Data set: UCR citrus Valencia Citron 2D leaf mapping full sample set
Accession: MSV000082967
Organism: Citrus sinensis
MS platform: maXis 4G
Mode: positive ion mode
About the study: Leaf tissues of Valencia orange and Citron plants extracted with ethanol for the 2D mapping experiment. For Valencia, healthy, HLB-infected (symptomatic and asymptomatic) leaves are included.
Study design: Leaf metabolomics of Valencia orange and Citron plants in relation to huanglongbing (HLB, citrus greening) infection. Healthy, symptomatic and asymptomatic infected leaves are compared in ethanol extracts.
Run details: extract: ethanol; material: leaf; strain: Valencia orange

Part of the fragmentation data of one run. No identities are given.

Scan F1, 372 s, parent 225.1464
81.0303:100 93.0300:8 94.0375:5 107.0494:4 109.0264:9 126.0282:35 129.0201:6 137.0261:7 137.0567:23 139.0475:8 139.0714:17 140.0857:12 163.0249:5 182.9579:7 191.0004:7 209.0304:4 216.0054:5 218.1638:4

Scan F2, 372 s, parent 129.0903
79.0605:8 81.0668:7 96.0515:7 97.0627:19 98.0745:8 99.0842:6 100.0247:8 104.0274:6 110.1043:14 111.0780:36 111.1052:8 129.0886:100

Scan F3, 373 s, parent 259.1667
81.0669:7 95.0501:26 99.0426:9 101.0591:8 110.1064:9 169.1107:6 169.1308:7 172.9756:5 220.0209:8 225.0363:5 225.0597:6 259.1676:100

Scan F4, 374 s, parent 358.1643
156.0353:17 169.9950:7 184.1367:9 190.1243:7 191.0272:7 203.0230:9 228.0603:9 228.9213:8 237.0607:11 264.8399:8 273.1909:9 277.1449:13 311.0633:9 313.1207:9 348.6600:8 353.0842:8 355.1411:7 358.1636:100

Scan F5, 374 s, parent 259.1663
127.1055:10 148.1142:10 167.1475:9 175.9806:11 192.0045:5 194.0229:26 195.1401:13 219.0905:10 219.1343:10 223.0626:10 259.1682:100

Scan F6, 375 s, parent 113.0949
87.0010:4 89.0010:8 95.0841:17 108.9550:4 113.0947:100

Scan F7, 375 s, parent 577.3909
119.0729:3 303.0028:4 321.0527:3 356.7977:2 374.2335:3 374.9351:3 384.8322:3 385.3680:4 397.2016:4 409.3076:3 445.0019:3 451.1053:3 467.0961:2 513.7825:3 517.5628:4 574.3229:4 575.3714:12 577.3945:100

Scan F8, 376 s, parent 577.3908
117.0797:2 227.9766:2 273.1960:2 301.1217:2 346.2765:2 393.1039:2 393.9388:2 413.1767:2 436.9509:2 466.1700:2 480.1806:2 514.7622:2 531.5034:2 548.4893:2 574.2445:2 574.4425:3 575.3757:11 577.3893:100

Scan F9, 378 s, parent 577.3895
119.0807:2 125.0275:3 247.1048:2 265.9403:4 275.1987:2 327.9761:2 387.2283:3 403.2775:2 404.1148:3 502.2227:3 540.9755:3 541.3494:2 557.4202:2 562.8452:2 574.0820:2 575.3665:9 575.4117:2 577.3900:100

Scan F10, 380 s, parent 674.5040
117.0885:100 163.0607:19 175.1343:33 233.1709:46 253.1354:21 291.2202:27 326.1656:20 340.1653:25 374.1449:18 387.2367:19 389.0391:18 411.1868:31 442.2574:25 541.5597:23 548.7166:19 657.4763:44 667.6949:25 674.5112:73

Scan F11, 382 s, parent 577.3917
118.0466:14 123.1227:10 135.1155:10 243.2108:18 245.1739:15 261.2176:34 269.0254:15 279.2346:15 297.9368:14 315.2477:12 328.8528:10 335.2573:26 353.2830:14 484.9772:16 496.5306:10 566.3229:17 575.3723:15 577.3929:100

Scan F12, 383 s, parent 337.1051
102.0922:11 133.0611:15 137.1012:10 146.0538:13 153.1078:14 168.1338:11 179.0741:8 189.1250:15 205.1156:10 206.0228:8 216.1205:9 249.1198:8 275.9697:9 280.9630:9 319.2561:9 335.2305:15 335.2568:11 337.1075:100

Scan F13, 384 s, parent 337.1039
99.0814:14 130.9790:11 170.9938:11 174.0885:14 191.0109:11 201.0505:11 218.0201:15 234.0242:14 249.1040:11 310.7338:19 312.1993:13 317.1296:13 323.1186:12 325.0773:13 333.1368:13 335.2205:11 335.2683:13 337.1042:100

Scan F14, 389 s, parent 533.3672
154.9756:11 173.0193:5 270.9371:5 290.9835:10 305.2056:8 306.0175:6 329.9196:6 332.9034:6 356.9322:6 419.4385:5 447.2910:5 463.4991:5 470.0602:11 491.8490:4 494.2131:4 531.3568:8 531.5092:10 533.3633:100

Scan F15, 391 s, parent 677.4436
183.0330:2 187.1452:3 211.9042:2 237.1460:2 255.1534:2 329.1879:2 351.1790:3 367.1992:2 371.2457:3 386.2073:2 422.1302:2 438.4145:2 460.3749:4 511.0349:2 631.4465:2 657.4934:2 675.4244:13 677.4459:100

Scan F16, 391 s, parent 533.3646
145.1199:5 167.9370:6 208.0381:5 235.0896:6 245.1490:6 308.0830:5 334.1356:4 339.0795:4 351.9762:6 406.4218:6 411.8535:4 443.0169:7 457.4660:4 473.2534:4 486.8328:5 489.5695:4 504.0654:6 533.3665:100

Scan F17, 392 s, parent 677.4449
116.0729:2 153.0114:2 197.1164:2 201.0446:2 253.0708:2 269.1393:2 271.1459:2 314.9774:2 355.1094:3 396.9738:2 426.1677:2 510.7479:2 552.3235:2 566.8961:2 603.2950:3 641.5095:2 675.4213:9 677.4430:100

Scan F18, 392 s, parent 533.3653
151.0226:5 177.0163:6 225.0406:6 226.1432:7 261.0879:6 278.0299:9 302.9125:10 364.1747:9 369.9320:5 399.9354:6 412.2407:15 438.1973:10 447.4514:6 447.8983:7 458.8519:5 477.8164:13 531.3541:8 533.3651:100

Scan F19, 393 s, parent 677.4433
136.0058:1 168.8595:1 177.1495:1 192.1297:1 203.0542:1 317.0829:1 330.2003:1 388.2337:1 399.0035:1 445.2641:1 475.9825:2 489.2785:1 569.4855:1 671.6893:1 673.5399:1 675.0672:1 675.4219:5 677.4456:100

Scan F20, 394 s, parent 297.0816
179.0008:8 205.0149:8 209.0126:20 221.0119:9 225.0420:58 226.0513:8 228.9958:8 232.9537:8 248.9879:24 250.9828:9 265.0141:20 266.9998:45 267.9986:14 281.0546:26 283.0294:100 284.0315:34 285.0358:9 297.0798:8

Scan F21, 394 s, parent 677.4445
102.0654:2 102.0853:2 132.9639:2 223.0071:2 235.0567:2 235.1740:3 243.0111:2 256.1714:2 271.1382:1 323.0192:3 327.1787:2 395.9100:2 404.1769:2 505.0799:2 537.2277:2 602.9033:2 663.1157:2 677.4457:100

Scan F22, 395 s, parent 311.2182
94.0401:11 111.0420:11 121.1050:9 125.0267:8 144.0437:10 191.0008:9 198.9852:10 209.0105:8 212.0956:29 223.0603:17 225.0415:100 227.0261:8 234.1243:8 253.1661:9 254.9909:8 266.9951:9 283.0335:9 284.9951:8

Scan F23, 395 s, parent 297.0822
190.9983:7 209.0152:18 210.0109:10 225.0426:76 226.0412:11 227.0289:11 229.0009:8 248.9863:16 265.0205:35 266.9976:82 267.9980:11 268.9978:12 281.0507:66 282.0540:12 283.0304:100 284.0321:24 285.0331:10 297.0839:15

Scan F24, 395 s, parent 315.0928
190.9995:3 207.0327:15 208.0329:3 209.0114:11 223.0632:91 224.0643:17 225.0428:100 226.0421:16 227.0257:8 227.0401:10 228.0215:2 267.0002:5 281.0525:10 283.0316:8 297.0831:2 299.0603:43 300.0628:11 301.0601:3

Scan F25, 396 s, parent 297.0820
207.0334:7 209.0095:12 223.0259:7 223.0627:11 225.0441:53 226.0390:9 227.0367:8 229.0025:10 248.9893:10 265.0178:26 266.9978:57 267.9981:13 281.0512:88 282.0505:15 283.0307:100 284.0323:28 285.0283:14 297.0814:19

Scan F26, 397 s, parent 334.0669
186.0297:19 195.0316:21 207.0337:16 209.0088:10 215.0276:9 223.0358:18 223.0623:100 224.0657:33 225.0447:97 226.0447:27 227.0396:19 259.0312:11 281.0507:12 297.1482:7 299.0647:19 303.9822:7 332.1764:8 334.0695:17

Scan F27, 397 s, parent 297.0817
223.0254:7 223.0609:7 225.0424:39 226.0377:12 226.0618:8 227.0240:16 229.0019:7 242.9970:9 248.9922:9 265.0177:20 266.9991:37 268.0072:6 281.0498:100 282.0510:10 283.0295:63 284.0344:26 286.0283:7 297.0831:7

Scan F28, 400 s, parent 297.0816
99.0821:42 109.0994:32 122.0986:33 165.0574:44 167.1539:38 193.0834:51 193.1388:32 208.0331:36 223.0638:46 225.0398:36 248.9991:33 257.0757:84 266.9983:98 269.0109:32 276.1401:32 277.1789:32 281.0486:61 283.0317:100

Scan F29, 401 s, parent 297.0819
107.0797:48 123.1158:42 149.0069:32 179.1408:49 211.0193:36 223.0108:37 225.0475:73 225.0774:30 225.9114:40 225.9891:33 239.2218:42 254.9498:63 267.0027:33 280.2325:30 281.0490:100 281.1729:37 287.3245:38 293.0493:30

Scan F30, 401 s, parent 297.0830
149.1317:32 160.0461:30 196.0654:30 205.9863:34 210.9590:28 227.0363:32 263.1346:31 264.0968:29 265.0040:100 265.0862:31 266.9824:34 275.1177:36 278.1528:29 280.2669:34 281.0484:59 283.0332:53 283.0723:33 291.0325:40
